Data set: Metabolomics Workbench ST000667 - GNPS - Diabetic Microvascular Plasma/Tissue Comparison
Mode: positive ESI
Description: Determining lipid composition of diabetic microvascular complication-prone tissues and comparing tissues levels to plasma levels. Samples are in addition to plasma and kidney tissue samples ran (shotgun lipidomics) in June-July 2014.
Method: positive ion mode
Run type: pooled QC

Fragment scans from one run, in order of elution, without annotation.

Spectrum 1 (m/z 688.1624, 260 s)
281.0377 9; 281.0560 10; 355.0668 47; 357.0486 20; 371.0947 26; 400.9858 30; 415.0419 45; 460.9564 14; 474.9936 21; 489.0532 40; 505.0963 70; 637.0787 25; 637.1083 32; 653.1143 100; 653.1409 14; 653.1535 16; 671.1487 19; 688.1642 84.

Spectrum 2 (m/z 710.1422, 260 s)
135.0622 37; 197.0774 25; 215.0864 6; 463.0003 13; 464.9812 6; 525.0128 16; 526.9972 8; 537.0158 100; 555.0208 6; 587.0273 16; 599.0294 93; 615.0682 38; 661.0538 4; 675.0927 45; 693.0847 6; 693.1149 28; 693.1658 6; 710.1358 83.

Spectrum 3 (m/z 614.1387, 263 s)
223.0596 16; 248.9895 10; 281.0547 18; 299.0573 8; 341.0181 35; 355.0637 23; 400.9837 46; 402.9861 9; 415.0386 36; 431.0700 17; 475.0027 52; 489.0420 62; 505.0880 14; 563.0665 34; 563.0922 9; 579.1099 100; 597.1277 21; 614.1352 88.

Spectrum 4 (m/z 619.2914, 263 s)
192.9608 1; 305.0977 2; 452.8932 3; 462.9636 2; 532.9537 1; 559.0532 16; 559.0728 6; 563.2410 4; 575.2264 3; 575.2687 8; 589.2719 10; 589.2850 11; 619.2955 100.

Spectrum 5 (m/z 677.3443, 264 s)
59.0627 17; 135.0634 2; 149.0458 3; 198.0837 2; 429.0965 5; 466.9746 5; 504.0206 5; 504.0403 2; 527.0307 4; 566.0715 2; 582.0961 9; 615.2117 3; 617.0176 4; 617.1800 17; 617.2595 30; 617.3682 4; 633.2117 3; 677.3485 100.

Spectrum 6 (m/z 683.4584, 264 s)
59.0626 27; 119.0866 20; 133.0654 25; 195.0382 22; 237.1587 18; 279.1298 16; 411.1826 11; 412.1791 11; 517.2083 30; 532.2747 36; 532.2961 11; 588.0218 13; 623.2839 13; 642.2809 18; 642.3129 12; 648.1578 19; 648.1812 16; 666.3495 100.

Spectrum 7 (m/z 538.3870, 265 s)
207.0316 26; 209.0098 4; 223.0631 100; 225.0421 16; 281.0505 67; 297.0825 10; 299.0613 31; 415.0343 2; 503.1058 10; 521.1166 24.

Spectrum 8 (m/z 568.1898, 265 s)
207.0335 14; 223.0633 12; 225.0453 12; 237.0771 47; 266.9984 20; 281.0509 87; 285.0115 9; 297.0821 13; 299.0578 19; 326.9683 23; 341.0197 11; 355.0692 88; 371.1022 89; 415.0353 25; 431.0866 10; 489.0582 14; 503.1065 45; 519.1324 100.

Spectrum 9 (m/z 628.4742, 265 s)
207.0349 6; 223.0633 18; 225.0450 6; 266.9979 12; 281.0505 34; 297.0810 11; 341.0172 18; 355.0676 100; 371.0996 73; 429.0880 18; 431.0630 7; 445.1160 23; 503.1024 19; 521.1106 8; 593.1603 19; 611.1626 9; 611.4303 9; 628.4774 20.

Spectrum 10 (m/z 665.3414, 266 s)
119.0867 12; 133.0643 13; 237.1719 17; 281.0504 9; 411.1665 40; 430.0844 23; 441.1886 30; 471.1067 12; 471.4008 24; 492.0488 100; 531.2719 32; 554.0309 27; 602.3587 14; 605.2944 7; 605.3309 35; 630.2229 21; 648.1910 32; 665.3441 80.

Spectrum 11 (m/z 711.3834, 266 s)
135.0629 37; 136.0647 9; 197.0770 26; 198.0810 10; 463.9987 16; 525.0151 13; 526.0164 36; 537.0208 16; 538.0175 58; 588.0272 8; 599.0280 21; 600.0314 100; 615.0688 8; 616.0616 60; 662.0569 5; 676.0984 61; 694.1046 68; 711.3898 44.

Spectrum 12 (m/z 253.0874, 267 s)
59.0629 37; 114.9519 3; 116.9684 66; 134.9794 6; 152.9877 4; 195.0359 100; 253.0891 11.

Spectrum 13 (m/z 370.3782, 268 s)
59.0627 100; 312.3252 9; 312.3411 3; 353.3406 7; 370.3763 37.

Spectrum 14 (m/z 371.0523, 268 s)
59.0623 24; 73.0482 9; 116.9679 48; 195.0369 56; 250.9653 10; 266.9966 54; 281.0505 7; 285.0037 7; 329.0032 17; 329.0163 22; 345.0052 11; 355.0667 45; 371.0535 100.

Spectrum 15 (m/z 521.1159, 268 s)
191.0045 6; 195.0404 2; 207.0323 42; 209.0056 9; 223.0632 97; 225.0426 22; 265.0193 4; 281.0503 100; 282.0475 3; 297.0839 24; 298.1159 3; 299.0586 30; 415.0367 4; 503.0920 2; 503.1110 13; 521.1137 22.

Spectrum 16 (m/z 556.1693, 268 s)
192.9803 8; 207.0279 22; 207.0477 8; 223.0608 49; 225.0476 33; 267.0024 12; 281.0523 92; 283.0592 15; 297.0886 57; 299.0648 42; 355.0691 62; 357.0697 27; 371.0984 64; 371.1169 23; 373.0899 10; 373.1074 10; 417.0395 7; 556.1672 100.

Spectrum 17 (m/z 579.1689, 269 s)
59.0624 85; 59.0881 3; 336.8646 5; 414.9425 6; 474.9849 6; 544.1377 2; 579.1657 100.

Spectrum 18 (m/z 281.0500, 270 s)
73.0471 3; 98.9731 1; 100.9769 1; 164.9893 1; 175.9780 1; 179.0093 1; 191.0001 6; 192.9799 5; 202.9967 1; 205.0140 4; 207.0318 5; 209.0199 1; 248.9875 34; 265.0198 39; 266.9983 10; 281.0501 100.

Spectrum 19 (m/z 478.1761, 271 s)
73.0490 4; 207.0308 17; 209.0117 3; 221.0831 22; 223.0622 28; 225.0408 8; 265.0209 7; 266.9991 25; 268.9765 2; 281.0507 73; 285.0068 7; 297.0804 31; 299.0591 17; 355.0688 94; 371.1002 100; 478.1751 20.

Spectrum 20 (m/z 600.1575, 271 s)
147.0651 4; 207.0303 8; 223.0624 21; 225.0433 4; 281.0505 5; 283.0309 5; 326.9633 5; 343.0665 8; 384.9512 4; 400.9836 100; 415.0351 14; 418.9949 9; 477.0498 4; 489.0532 86; 493.0824 5; 505.0847 47; 583.1259 4; 600.1555 26.

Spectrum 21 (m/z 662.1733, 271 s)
135.0623 5; 147.0648 3; 326.9638 3; 343.0644 4; 384.9516 6; 400.9824 93; 418.9940 7; 462.9467 2; 462.9980 3; 477.0484 18; 489.0521 100; 495.0600 2; 539.0607 6; 551.0650 10; 555.0961 9; 567.1052 4; 627.1413 2; 662.1683 23.

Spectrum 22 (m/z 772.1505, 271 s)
135.0613 14; 197.0759 28; 259.0885 9; 303.3080 12; 321.3105 16; 338.3410 43; 598.9798 35; 599.0328 35; 649.0342 26; 659.9894 13; 661.0403 100; 665.0925 10; 677.0284 10; 677.0600 40; 737.0734 13; 737.1005 9; 755.0571 15; 772.1516 88.

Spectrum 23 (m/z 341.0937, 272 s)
55.0585 5; 73.0493 11; 82.0737 7; 110.1073 3; 112.1193 5; 129.1100 7; 152.0686 2; 165.0749 6; 167.0837 16; 228.0941 7; 259.0686 5; 281.0511 27; 305.3073 28; 323.3224 38; 341.0937 100.

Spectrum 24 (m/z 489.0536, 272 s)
73.0472 7; 147.0676 6; 384.9532 7; 400.9825 91; 418.9919 12; 489.0533 100.

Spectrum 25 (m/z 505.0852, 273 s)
147.0655 18; 281.0520 10; 326.9609 11; 384.9500 24; 400.9861 100; 415.0334 20; 489.0479 53; 489.0897 13.

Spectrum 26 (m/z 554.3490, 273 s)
217.0173 100; 223.0605 4; 355.0710 9; 360.3221 7; 371.0997 10; 554.3436 24.

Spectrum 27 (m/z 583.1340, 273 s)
116.9662 8; 134.9787 8; 195.0354 100; 371.0552 66; 389.0664 47; 489.0647 4; 565.0712 8.

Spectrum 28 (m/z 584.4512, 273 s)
105.0711 1; 133.0657 5; 177.0904 53; 195.0308 2; 196.0424 4; 246.9988 6; 341.0143 2; 371.2063 17; 372.0551 7; 460.9358 3; 505.1039 4; 524.3481 8; 549.0082 3; 549.3522 3; 584.4493 100.

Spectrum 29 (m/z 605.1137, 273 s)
217.0131 24; 217.0304 4; 341.0150 8; 403.9797 3; 404.9796 9; 411.0537 9; 605.1095 100.

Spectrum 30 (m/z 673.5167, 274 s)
125.0022 3; 184.0737 100; 207.1061 9; 267.0052 2; 281.0507 4; 335.1277 9; 336.1361 5; 341.0286 5; 505.0737 3; 655.4974 13.
